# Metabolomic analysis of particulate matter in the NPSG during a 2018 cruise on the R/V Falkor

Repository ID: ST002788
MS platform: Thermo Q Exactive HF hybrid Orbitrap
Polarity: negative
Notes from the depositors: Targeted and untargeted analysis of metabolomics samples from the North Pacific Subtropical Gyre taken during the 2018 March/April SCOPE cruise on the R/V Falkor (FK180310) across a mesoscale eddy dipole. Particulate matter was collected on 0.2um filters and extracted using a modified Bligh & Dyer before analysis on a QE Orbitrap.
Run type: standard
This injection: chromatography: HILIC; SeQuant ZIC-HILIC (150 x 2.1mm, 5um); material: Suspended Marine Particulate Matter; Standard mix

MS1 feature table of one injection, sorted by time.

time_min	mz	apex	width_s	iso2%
5.12	440.806	2.0e5	16	-
5.13	188.905	8.1e5	22	-
5.13	61.036	2.4e5	33	-
5.13	371.979	1.4e5	13	-
5.13	122.967	1.3e5	31	-
5.15	445.642	4.1e5	16	-
5.15	226.830	2.2e5	10	-
5.15	213.073	1.6e5	5	-
5.15	146.965	1.1e5	12	-
5.16	280.265	1.4e5	7	-
5.16	227.129	1.3e5	22	-
5.18	227.300	2.0e5	7	-
5.21	60.870	6.1e5	17	-
5.21	60.967	5.8e5	12	-
5.21	60.957	2.4e5	15	-
5.22	61.017	8.3e5	9	-
5.22	81.045	4.9e5	8	-
5.22	164.071	2.4e5	22	-
5.22	306.058	1.4e5	7	-
5.22	165.019	1.1e5	12	-
5.24	92.024	9.2e5	5	-
5.24	145.051	9.2e5	6	-
5.24	68.013	7.2e5	5	-
5.24	105.045	7.0e5	5	-
5.24	82.029	6.7e5	7	-
5.24	120.056	6.6e5	6	-
5.24	65.997	6.5e5	8	-
5.24	123.055	6.2e5	4	-
5.24	148.051	6.1e5	5	-
5.24	111.055	6.1e5	4	-
5.24	110.035	6.0e5	4	-
5.24	121.051	5.9e5	5	-
5.24	150.066	5.6e5	4	-
5.24	131.035	5.4e5	8	-
5.24	130.040	5.4e5	5	-
5.24	136.051	4.9e5	5	-
5.24	122.035	4.4e5	13	-
5.24	118.040	4.3e5	5	-
5.24	163.062	4.3e5	5	-
5.24	95.024	4.1e5	5	-
5.24	134.035	4.1e5	13	-
5.24	107.024	3.7e5	5	-
5.24	99.019	3.4e5	5	-
5.24	162.067	3.3e5	6	-
5.24	96.056	3.3e5	9	-
5.24	146.071	2.8e5	4	-
5.24	173.082	2.7e5	11	-
5.24	93.008	2.5e5	8	-
5.24	121.040	2.4e5	4	-
5.24	90.009	2.1e5	5	-
5.24	144.056	1.8e5	6	-
5.25	61.027	2.9e5	12	-
5.27	60.982	9.7e5	6	-
5.27	275.151	1.5e5	14	-
5.27	215.045	1.5e5	25	-
5.36	61.009	1.4e5	10	-
5.38	60.957	3.2e5	19	-
5.38	66.009	2.2e5	5	-
5.38	136.034	1.4e5	10	-
5.39	175.011	2.7e5	19	-
5.41	60.974	1.9e5	60	-
5.41	136.076	1.8e5	19	-
5.41	146.024	1.1e5	18	-
5.42	61.017	9.3e5	6	-
5.42	157.012	2.6e5	24	-
5.44	115.075	4.0e5	137	-
5.44	284.268	2.0e5	17	-
5.44	273.098	1.8e5	19	-
5.44	99.019	1.7e5	8	-
5.44	121.040	1.6e5	8	-
5.44	97.040	1.5e5	13	-
5.44	226.083	1.4e5	6	-
5.44	239.140	1.2e5	7	-
5.53	391.198	1.4e5	24	-
5.54	227.298	1.6e5	11	-
5.56	227.201	1.6e5	19	-
5.56	172.976	1.2e5	26	-
5.57	257.103	1.5e5	24	-
5.59	92.024	8.2e5	5	-
5.59	82.029	8.2e5	4	-
5.59	145.051	8.1e5	7	-
5.59	82.040	6.9e5	3	-
5.59	65.013	6.7e5	6	-
5.59	121.051	4.8e5	5	-
5.59	81.045	4.7e5	12	-
5.59	61.002	4.3e5	13	-
5.59	110.035	4.1e5	9	-
5.59	163.062	4.0e5	8	-
5.59	61.027	3.5e5	17	-
5.59	95.024	3.4e5	18	-
5.59	108.019	2.9e5	5	-
5.59	114.019	2.8e5	6	-
5.59	98.024	2.6e5	10	-
5.59	149.046	2.1e5	5	-
5.59	84.008	2.1e5	60	-
5.59	119.024	2.1e5	8	-
5.59	74.024	1.9e5	7	-
5.59	121.040	1.3e5	5	-
5.60	60.967	5.1e5	18	-
5.60	241.108	1.5e5	23	-
